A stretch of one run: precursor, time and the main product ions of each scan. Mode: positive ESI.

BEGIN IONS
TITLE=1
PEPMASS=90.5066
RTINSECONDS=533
78.9999 40
79.9969 8
83.9967 18
86.9391 6
88.0035 100
END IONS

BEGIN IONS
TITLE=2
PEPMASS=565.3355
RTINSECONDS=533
123.0425 9
123.0807 8
123.1154 9
137.0572 9
145.0999 8
151.1134 9
181.0857 10
184.0639 7
193.0813 12
197.0792 9
207.1018 8
209.0843 9
251.1238 7
279.1189 6
282.2781 11
291.1232 6
295.1427 10
299.3020 15
310.2977 7
311.3137 7
329.1222 7
333.2426 6
373.1825 8
493.2338 7
545.4172 6
563.2810 16
563.3835 10
565.3388 100
END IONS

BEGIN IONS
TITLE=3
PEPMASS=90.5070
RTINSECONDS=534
79.0049 8
79.9971 10
83.9951 11
85.9320 7
87.0024 8
88.0036 100
89.0016 8
END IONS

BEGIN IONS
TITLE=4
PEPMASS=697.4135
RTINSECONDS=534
109.1031 10
123.0403 16
123.0786 10
137.0566 16
155.0321 9
169.0882 8
179.0010 9
181.0845 8
187.1011 5
197.0766 11
209.0835 8
221.1159 8
227.0256 9
233.1113 6
238.1537 6
255.1322 7
271.1106 9
291.1190 6
295.1205 6
317.2238 6
329.1787 6
417.2021 6
694.4592 6
694.5011 8
695.3464 15
695.5130 7
695.5577 8
697.4142 100
END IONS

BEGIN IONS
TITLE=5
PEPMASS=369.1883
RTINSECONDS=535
109.1033 14
113.0623 13
123.0416 83
135.0784 17
141.0898 13
163.0736 12
164.0799 16
177.0858 11
179.0667 25
179.1014 14
181.0875 25
183.0620 18
195.0968 11
235.1241 13
237.1122 14
249.1511 12
253.1022 24
255.1202 15
267.9895 12
279.1494 13
286.0057 13
295.1513 11
307.1519 13
309.1628 11
355.0747 17
367.1721 59
367.2028 32
369.1894 100
END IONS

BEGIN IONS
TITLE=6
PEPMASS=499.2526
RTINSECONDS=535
97.0659 32
123.0421 100
123.0802 30
125.0233 25
128.0603 30
135.0450 24
137.0602 59
138.0619 33
177.0966 28
181.0848 82
195.1050 25
209.1193 29
211.0946 23
237.1099 53
239.0922 25
247.2204 24
252.1318 23
253.1021 29
283.1202 22
293.1790 24
307.1596 34
313.1318 41
351.1783 37
369.1849 67
425.2200 34
497.2269 23
497.2763 30
497.2983 31
END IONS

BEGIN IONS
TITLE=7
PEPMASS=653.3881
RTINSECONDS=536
109.1044 14
111.0390 7
111.0838 10
123.0424 28
178.1265 6
179.0750 11
193.1211 10
195.0633 6
195.1017 11
211.0875 10
235.1293 9
255.1190 6
268.1283 8
305.1197 8
311.1387 10
329.1520 10
330.1557 7
337.1610 9
339.1617 7
345.1512 9
346.1606 7
365.1600 9
381.1875 10
395.2132 7
396.1417 8
410.1472 6
651.3392 18
653.3885 100
END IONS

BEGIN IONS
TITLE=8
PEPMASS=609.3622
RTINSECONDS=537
97.0627 12
99.0826 10
109.1001 7
115.0754 8
123.0436 11
135.1173 8
167.1066 6
179.1074 12
193.0847 9
197.0800 11
211.0911 10
213.1213 6
237.1456 6
239.1694 7
253.1040 15
255.1205 14
295.1126 7
309.1568 6
311.1508 8
329.1581 9
335.1851 8
335.2177 7
365.1958 9
367.1684 14
385.2002 7
607.3149 9
607.4112 10
609.3608 100
END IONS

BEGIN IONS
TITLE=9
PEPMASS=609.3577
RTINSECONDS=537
107.0856 5
109.0668 7
113.0590 8
123.0407 21
137.0574 14
153.0903 5
169.0436 6
179.0650 6
183.0688 7
209.0754 9
223.0688 6
223.0922 5
237.1087 6
249.1103 6
253.1020 6
255.1185 7
265.1028 6
285.1344 5
307.1665 4
322.1635 5
343.2055 5
349.1609 5
369.1935 7
377.2296 6
606.5821 4
607.2977 9
607.3467 7
609.3603 100
END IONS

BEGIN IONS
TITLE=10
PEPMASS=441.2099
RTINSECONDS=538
121.0643 24
123.0410 57
123.0788 21
124.0492 24
137.0584 59
143.0720 19
164.0792 31
175.1086 23
177.0881 19
193.0813 44
195.0957 34
197.0776 39
205.0845 30
209.0786 34
211.0939 73
234.1269 18
237.1089 29
255.1192 52
269.1421 31
277.1396 19
283.1127 18
295.1509 28
309.1245 18
352.6739 18
381.1836 19
395.2851 25
439.2354 47
441.2082 100
END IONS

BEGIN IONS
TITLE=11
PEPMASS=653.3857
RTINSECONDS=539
80.0279 7
81.0683 7
115.0755 7
122.1005 5
123.0407 33
137.0937 6
138.0637 6
157.0884 6
197.0759 6
221.1142 7
223.0928 11
251.1191 6
253.1084 8
269.1219 10
277.1780 6
283.1171 8
309.1670 6
311.1489 7
330.1615 6
339.1458 5
339.1892 5
341.1555 9
347.1883 5
353.1658 5
397.1901 5
651.3289 10
651.4313 7
653.3857 100
END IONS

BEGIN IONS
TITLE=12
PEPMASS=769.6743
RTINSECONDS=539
99.0467 15
123.0439 31
137.0592 24
162.9722 11
164.9861 59
176.9859 12
179.0010 100
180.0024 23
180.9796 19
181.9804 27
193.0849 20
194.9965 48
197.0125 11
198.9893 16
210.9916 19
211.0964 12
213.0102 11
228.0948 12
253.1029 16
255.1196 27
319.1855 14
335.1839 17
431.1884 13
431.3511 10
461.2402 15
767.4196 10
767.6197 10
769.6772 90
END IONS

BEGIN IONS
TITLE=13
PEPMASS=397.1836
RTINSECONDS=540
80.9465 13
113.0595 13
121.0608 17
123.0418 23
123.0796 23
133.0938 14
137.1315 13
153.0520 13
153.0895 14
157.0092 17
165.0552 22
165.1274 13
165.1760 13
177.0875 25
179.0660 26
180.1069 14
181.0848 26
209.0752 28
209.1092 20
223.1027 18
237.1125 22
238.0653 15
266.1467 13
272.0056 16
321.1774 13
394.3520 13
395.1699 19
397.1851 100
END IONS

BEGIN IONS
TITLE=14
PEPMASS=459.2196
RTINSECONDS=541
81.0318 22
97.0661 54
108.0432 30
123.0416 100
123.0786 19
125.0613 19
137.0575 76
141.1653 19
162.1076 23
165.0533 21
167.1086 18
179.0717 30
181.0842 28
183.0653 29
197.0773 48
209.0794 35
237.1047 28
267.0054 22
269.1408 35
271.1155 47
329.1609 21
341.1891 18
369.1833 22
456.3384 19
457.2037 51
457.2441 71
457.3253 22
457.3513 31
END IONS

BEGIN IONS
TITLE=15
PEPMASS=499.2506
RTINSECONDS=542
115.0778 26
121.0632 84
123.0406 100
123.0785 50
137.0594 59
138.0690 23
149.0956 28
179.0695 28
179.1088 44
181.0827 24
183.0614 23
193.0830 26
193.1069 22
197.0787 56
209.0846 32
225.0713 23
237.1418 23
239.1358 25
251.1061 32
255.1205 28
271.1205 22
295.1493 45
311.1437 25
369.2020 32
497.2316 71
497.2672 27
497.2926 23
499.2508 55
END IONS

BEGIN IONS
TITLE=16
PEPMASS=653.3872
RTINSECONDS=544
97.0657 5
119.0853 6
123.0423 8
127.1162 4
137.0587 11
140.9917 4
151.1498 4
155.0311 6
179.0668 5
181.0794 8
183.0475 4
197.0757 7
209.0788 5
255.1234 8
279.1231 6
299.1513 4
329.1514 7
367.1711 5
393.1780 7
403.2034 6
465.2918 7
483.2844 5
525.2639 4
563.2751 5
650.4708 5
651.2919 5
651.3407 10
653.3876 100
END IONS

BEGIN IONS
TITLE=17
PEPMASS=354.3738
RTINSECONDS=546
75.0630 2
85.0652 3
101.0617 2
115.0927 2
123.0451 4
137.0552 3
137.0980 2
141.0877 2
147.1207 2
151.0785 2
153.0528 2
178.0916 2
179.1040 2
180.1113 2
197.1182 2
207.1019 2
209.0818 4
210.0843 3
223.0934 4
235.1348 2
237.1145 2
280.1238 2
280.1595 2
295.1591 2
338.3414 3
352.1791 2
352.3596 2
354.3745 100
END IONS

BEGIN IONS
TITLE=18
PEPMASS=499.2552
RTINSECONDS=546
113.0588 21
123.0419 100
127.0752 17
137.0579 75
149.0942 15
163.0744 14
179.1082 19
181.0862 16
193.0821 20
195.0985 41
207.0954 13
211.0947 26
239.1279 17
240.1273 16
250.1172 17
251.1242 29
253.1050 28
253.1396 15
255.1222 26
255.2348 14
267.1528 19
271.1047 25
311.1409 19
369.1896 15
381.1878 14
497.2365 36
497.2961 26
499.2515 66
END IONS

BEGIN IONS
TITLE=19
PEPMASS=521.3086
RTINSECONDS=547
95.0490 9
97.0631 7
111.0457 7
121.0617 8
123.0402 13
125.0198 7
137.0937 9
140.0468 6
151.1154 9
153.0883 10
155.0320 11
193.0823 6
198.0785 11
211.0937 6
219.0980 7
221.1173 10
223.0966 8
271.1182 8
276.1548 8
277.1134 8
283.1321 6
293.1797 9
344.9929 6
387.1981 6
410.1872 7
518.3854 6
519.2864 13
521.3088 100
END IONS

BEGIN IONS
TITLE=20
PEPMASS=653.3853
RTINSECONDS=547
95.0852 6
113.0604 5
123.0439 7
129.0989 4
137.0570 7
157.1278 4
181.0801 5
209.0825 6
216.0628 5
217.0810 6
227.0317 4
237.1150 6
251.1211 5
255.1253 6
271.1149 10
277.1403 6
291.1602 5
295.1492 4
296.1486 4
307.1549 5
329.1555 5
351.1838 8
367.1678 5
385.1735 5
617.5618 5
650.4190 7
651.3986 8
653.3874 100
END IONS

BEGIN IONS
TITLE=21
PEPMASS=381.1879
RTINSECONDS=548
115.0754 18
121.0663 22
123.0433 47
123.0803 28
137.0552 58
164.0862 13
179.0733 16
179.1043 13
193.0862 15
195.0811 11
195.1001 13
197.0800 17
211.0958 11
223.0938 17
233.1491 11
237.1136 26
251.0853 11
253.1036 21
267.1135 15
295.1528 30
307.1519 11
321.1624 19
379.1405 16
379.1782 54
379.2047 44
379.2521 25
379.3320 11
381.1906 100
END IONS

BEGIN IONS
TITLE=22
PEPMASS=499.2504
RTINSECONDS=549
111.0734 29
121.0608 28
123.0426 100
131.0657 38
135.0744 32
137.0582 90
167.0733 30
192.1092 30
193.0833 45
195.0983 62
197.0804 41
209.0810 35
233.1174 32
237.1146 63
251.1614 27
253.1089 27
253.1431 54
255.1220 85
265.1031 50
271.1155 34
295.1533 32
309.1211 40
309.1608 33
311.1446 31
357.1082 30
497.2342 39
497.2734 64
499.2479 62
END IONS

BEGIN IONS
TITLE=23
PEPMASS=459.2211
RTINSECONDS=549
101.0591 43
109.0649 20
113.0602 21
121.0609 19
123.0419 100
123.0780 29
137.0589 53
139.0714 22
141.0969 19
179.0703 24
181.0886 46
197.0774 32
209.0118 19
211.0942 27
224.0982 20
233.0853 17
253.1023 29
255.1225 38
267.0936 22
267.1213 28
296.1570 19
329.1526 27
456.2321 18
457.1901 37
457.2353 60
457.3095 29
457.3483 40
459.2225 78
END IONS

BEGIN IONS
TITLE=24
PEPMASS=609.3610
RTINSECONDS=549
95.0869 6
107.0867 5
109.1011 5
111.1179 5
123.0396 14
123.0777 6
151.1473 5
179.0652 5
195.1004 10
197.0821 5
207.0999 5
237.1133 7
239.0885 5
253.1028 5
255.1215 6
279.1521 6
291.1902 4
295.1145 4
309.1329 6
319.2247 5
323.1464 5
325.1223 4
329.1491 5
351.1800 5
371.1662 6
451.1974 7
607.3274 6
609.3627 100
END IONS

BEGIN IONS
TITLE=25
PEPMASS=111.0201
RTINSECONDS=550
78.9983 57
79.9959 15
83.9966 22
84.9959 7
88.0042 100
89.0020 22
91.9892 2
93.0012 14
94.0022 3
94.0757 2
97.0094 97
97.0956 3
98.0028 30
98.9976 5
99.9965 3
100.0147 4
106.0143 19
107.0120 7
109.0213 5
END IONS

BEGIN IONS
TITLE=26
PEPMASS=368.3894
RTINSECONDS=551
85.0294 3
97.0640 3
109.0643 5
109.1002 2
111.0803 3
113.0568 2
123.0438 4
123.0802 3
135.0798 2
137.0571 5
139.0766 2
140.0459 3
169.0851 2
179.0698 4
181.0878 6
195.0965 4
197.0804 3
209.0822 6
236.1309 2
237.1072 5
239.1167 3
296.1680 2
299.1999 2
305.1510 2
307.1938 3
366.2384 4
366.3777 2
368.3899 100
END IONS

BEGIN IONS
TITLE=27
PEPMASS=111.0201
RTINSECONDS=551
78.9984 67
79.9965 22
80.9947 2
83.9514 3
83.9964 8
84.9941 6
87.0055 3
88.0041 100
89.0020 39
91.0086 3
94.0003 3
97.0100 71
98.0031 24
98.9970 7
100.0128 18
102.9505 3
105.9711 3
106.0146 21
107.0095 7
109.0151 6
END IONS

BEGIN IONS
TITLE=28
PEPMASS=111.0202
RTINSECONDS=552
78.9991 36
79.9975 8
83.9965 9
84.9947 4
85.0673 2
88.0045 100
89.0013 30
93.0009 3
97.0087 65
98.0014 28
98.9591 2
98.9970 8
100.0129 9
101.0134 4
101.9906 3
106.0141 13
107.0131 2
109.0195 5
END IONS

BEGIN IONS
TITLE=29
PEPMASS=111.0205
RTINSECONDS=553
78.9988 64
79.9967 22
83.9965 25
88.0040 99
89.0012 28
91.0098 7
92.0090 3
93.0020 10
97.0090 100
98.0037 42
98.9614 3
98.9973 10
99.9650 2
100.0133 23
101.0112 8
105.8818 2
106.0140 19
107.0129 13
109.0183 20
END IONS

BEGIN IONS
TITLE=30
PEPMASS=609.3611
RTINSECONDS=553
95.0845 5
97.0641 8
101.0591 5
111.0826 5
118.0846 4
123.0438 10
137.0596 5
151.0721 5
181.0833 6
183.0647 11
193.0832 5
195.0696 5
225.0481 4
239.1301 5
246.0698 6
267.1234 5
302.1250 5
309.1387 4
313.1738 4
329.1604 6
351.1829 5
423.1985 5
479.2302 7
606.4386 5
606.5994 4
607.2823 5
607.3702 7
609.3654 100
END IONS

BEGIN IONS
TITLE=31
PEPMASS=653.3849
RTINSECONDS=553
97.0653 9
111.0421 5
123.0417 8
123.0784 7
125.0580 7
135.1232 4
137.0593 14
151.1469 6
153.0532 8
181.0888 6
209.0791 7
213.0400 5
253.0714 5
253.1421 6
293.1427 6
295.1545 8
309.1299 4
327.1522 5
329.1591 4
341.1549 7
345.1504 5
351.1741 5
383.1665 10
409.1860 6
650.3297 4
651.3214 5
651.3906 9
653.3882 100
END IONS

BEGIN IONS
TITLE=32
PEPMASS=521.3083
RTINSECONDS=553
85.1036 20
95.0833 10
99.0469 20
99.0820 14
139.0765 11
140.0914 12
144.0103 10
164.0743 14
179.0689 12
197.0828 18
225.0459 17
232.0602 10
249.1420 12
250.1194 12
267.1208 15
267.1591 10
271.1093 10
299.0608 12
311.1490 13
321.2399 10
337.1206 12
405.2223 16
442.3774 10
463.2410 15
518.3848 13
519.2519 29
519.3076 15
521.3045 100
END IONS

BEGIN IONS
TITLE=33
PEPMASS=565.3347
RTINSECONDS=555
81.0701 7
83.0864 6
99.0449 6
101.0682 5
115.0788 5
123.0424 14
137.0575 17
139.0698 6
172.1122 5
177.0952 7
198.0748 5
205.0849 6
253.1120 6
282.2814 11
283.1152 6
307.1498 7
309.2046 6
310.3090 5
319.2007 6
323.1493 5
325.1590 8
327.3407 6
360.1719 6
479.2488 5
563.2669 7
563.3278 6
563.3961 7
565.3336 100
END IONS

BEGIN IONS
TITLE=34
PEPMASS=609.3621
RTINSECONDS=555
95.0873 8
97.0660 7
101.0595 5
111.0817 6
111.1162 6
113.0621 5
123.0416 16
123.0791 7
124.0485 5
137.0576 6
147.1160 6
163.0782 5
179.0656 6
183.0639 5
193.0830 6
197.0818 5
223.0981 5
238.1130 4
243.0839 5
267.1235 5
283.2719 5
293.1288 5
309.1631 6
323.1461 6
475.3625 5
607.3120 6
607.3821 7
609.3622 100
END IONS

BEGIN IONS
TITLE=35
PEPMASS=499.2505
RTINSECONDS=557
83.0082 18
95.0465 17
97.0659 38
123.0407 57
137.0583 54
164.0769 18
165.0928 20
177.0909 31
179.1062 22
181.0881 37
193.0840 34
195.0981 59
196.9868 18
197.0765 46
209.1127 23
211.1278 22
237.1089 18
253.1055 30
255.1258 18
263.1484 23
293.1766 20
295.1555 31
297.1639 25
313.1638 18
369.1945 25
497.2434 44
497.2686 44
499.2514 100
END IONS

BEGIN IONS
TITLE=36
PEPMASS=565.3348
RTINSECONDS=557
99.0436 7
109.1029 6
111.0786 11
115.0749 7
123.0413 18
137.0576 6
157.0879 8
183.0650 10
193.0833 8
197.0829 11
217.1052 9
235.1281 6
253.1398 9
257.1423 7
281.1096 6
282.2794 18
283.2945 9
287.1451 6
295.1222 7
310.3117 18
312.3174 7
313.1653 8
323.1468 8
357.1483 8
379.2321 6
443.8184 7
563.2908 11
565.3356 100
END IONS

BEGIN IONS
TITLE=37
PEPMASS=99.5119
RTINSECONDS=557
78.9975 18
79.9964 26
80.9954 9
84.9935 21
88.0036 100
88.9796 8
89.0028 22
90.0015 8
93.0005 10
97.0098 87
98.0023 14
END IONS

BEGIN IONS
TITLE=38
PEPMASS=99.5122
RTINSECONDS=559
78.9991 14
79.9990 9
83.9941 6
88.0039 100
89.0007 7
97.0089 46
98.0023 22
END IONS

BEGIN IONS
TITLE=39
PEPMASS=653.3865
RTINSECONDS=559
95.0863 5
97.0635 5
107.0872 4
109.1007 5
119.0848 4
123.0407 9
138.0985 4
151.0768 4
153.0544 5
197.0809 6
201.0469 4
223.0849 4
239.0870 4
263.1261 4
311.1461 5
313.1663 5
329.1599 11
332.1827 4
335.1963 4
341.1566 4
345.1436 4
351.1403 4
369.1978 6
385.1920 4
403.1949 4
650.4559 4
651.3339 7
653.3885 100
END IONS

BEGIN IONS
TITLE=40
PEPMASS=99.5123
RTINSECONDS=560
78.9980 37
83.0846 9
83.9951 12
88.0050 100
89.0028 25
92.9477 8
93.0022 10
97.0089 94
98.0025 41
END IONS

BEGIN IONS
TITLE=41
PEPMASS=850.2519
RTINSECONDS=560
123.0419 7
149.0450 9
191.0015 9
207.0323 20
223.0633 13
225.0454 18
248.9906 8
265.0177 13
266.9980 20
281.0501 20
285.0081 11
297.0822 11
299.0616 23
341.0170 14
355.0697 63
356.0694 22
357.0723 11
359.0303 12
371.1020 67
372.0992 18
373.0998 12
429.0916 13
445.1195 32
446.1187 14
447.1149 9
675.9791 8
808.0015 100
809.0013 18
END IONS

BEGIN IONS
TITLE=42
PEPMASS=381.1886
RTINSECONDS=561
85.0298 34
95.0837 46
123.0424 81
123.0798 56
137.0581 67
163.0749 63
167.0654 25
179.0668 39
179.1480 26
181.0878 28
195.0926 42
197.0759 33
209.0822 59
209.1529 28
210.0812 28
213.0721 35
223.0947 30
249.1079 33
251.0655 27
253.1054 60
295.1483 36
311.1423 29
321.1571 26
379.1734 62
379.2064 80
379.2517 25
379.2864 42
381.1929 100
END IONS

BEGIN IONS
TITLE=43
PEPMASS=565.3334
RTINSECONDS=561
97.0648 7
97.1001 6
109.1002 4
123.0415 10
123.0824 7
125.0628 6
133.0984 8
134.0703 6
137.0632 7
173.1276 5
179.1042 6
221.0600 6
221.1163 5
251.1255 5
255.1337 5
279.1551 5
282.2773 6
283.1211 5
303.2274 6
307.1506 6
309.3297 5
310.3133 17
339.1457 5
351.1746 5
562.4050 6
563.2654 12
563.4153 5
565.3369 100
END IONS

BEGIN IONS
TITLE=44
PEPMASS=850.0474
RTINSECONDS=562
99.0436 6
123.0417 10
149.9490 5
155.9830 5
181.0820 9
223.0649 5
243.9420 6
247.9352 5
248.9138 6
248.9829 7
255.0632 4
265.0113 4
268.9953 5
285.0091 5
299.9288 7
355.0714 14
371.1034 11
429.0871 5
445.1219 11
459.2367 5
561.9814 4
675.9804 6
808.0006 100
809.0031 19
810.0076 5
846.6271 5
847.4383 6
850.0455 17
END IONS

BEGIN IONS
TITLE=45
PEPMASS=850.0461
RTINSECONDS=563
83.0857 4
123.0413 4
137.0952 3
185.9501 4
193.9865 4
195.0990 4
216.9539 4
225.0414 4
225.9306 6
227.9265 5
228.9094 12
229.9165 5
248.9132 5
299.0662 4
355.0749 5
371.0977 5
431.9392 4
456.2219 4
457.2475 3
459.2240 5
515.2469 5
543.9573 4
675.9861 5
808.0009 100
809.0073 20
810.0084 4
847.4275 4
850.0577 11
END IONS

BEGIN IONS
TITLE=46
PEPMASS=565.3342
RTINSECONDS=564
83.0846 7
85.0639 5
97.0621 6
113.0582 5
123.0409 15
123.1174 8
137.0963 6
144.9753 5
153.0966 5
157.0846 6
193.0794 6
209.0773 7
209.1177 4
221.1153 5
231.1481 5
235.1342 5
251.1260 5
261.1870 5
282.2793 10
293.0970 5
293.1780 10
310.3118 13
311.3169 5
327.3387 10
562.2440 5
563.2757 11
563.3420 5
565.3331 100
END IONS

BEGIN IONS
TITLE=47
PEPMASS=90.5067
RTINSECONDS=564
78.9987 36
79.9973 11
84.0016 12
88.0038 100
89.0009 27
END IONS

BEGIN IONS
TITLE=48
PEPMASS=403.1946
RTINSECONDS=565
85.0641 13
97.0638 35
101.0614 25
110.0755 15
121.1285 16
123.0418 14
123.0796 44
125.0181 22
125.0943 19
137.0562 23
139.0707 16
140.0181 14
162.0663 18
183.0993 14
197.0778 22
197.1145 16
207.1507 18
209.1212 14
211.0936 18
240.0939 14
251.1253 13
255.1225 56
269.0495 15
283.1454 14
347.2729 15
401.2149 30
401.3066 24
403.1953 100
END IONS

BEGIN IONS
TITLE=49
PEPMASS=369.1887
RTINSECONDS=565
99.0466 15
113.0602 13
119.0848 13
123.0412 69
123.0806 33
124.0840 14
135.0787 25
137.0585 26
138.0646 13
153.0535 21
163.0713 14
169.0870 14
179.0677 17
179.1045 15
181.0839 31
183.0643 19
193.0848 13
197.0802 22
209.0755 17
223.0973 31
235.1326 18
237.1110 53
255.1185 18
266.9996 14
307.1870 13
356.0670 17
367.1703 69
369.1907 100
END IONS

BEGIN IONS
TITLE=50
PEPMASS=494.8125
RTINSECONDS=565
123.0424 58
123.0795 25
125.1360 25
137.0589 42
164.0795 24
165.0924 29
172.8633 34
179.0693 21
179.1082 22
181.0854 25
203.0288 21
205.1953 22
207.1061 19
215.7934 28
221.0771 33
223.0991 24
239.0851 19
262.8085 20
265.1420 24
318.7878 50
361.7918 19
363.7895 49
381.8016 100
426.8000 37
444.8109 20
489.8002 58
490.8279 19
493.2445 74
END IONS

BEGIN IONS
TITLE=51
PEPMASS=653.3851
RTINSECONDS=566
97.0634 6
121.0996 6
123.0403 18
137.0564 13
143.1382 5
146.0816 7
147.0785 6
151.0723 7
151.1083 5
163.0741 6
181.0854 5
192.0015 7
197.0828 10
209.0797 10
223.0948 6
237.1112 4
239.1309 5
293.1738 5
295.1133 7
323.1454 5
329.1605 11
337.1635 5
403.1902 9
409.2767 5
651.3188 8
651.3505 6
651.5573 8
653.3883 100
END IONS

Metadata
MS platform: maXis
Run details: run type: blank; method: maXis
Title: UCSF E lenta cultures of 30 isolates
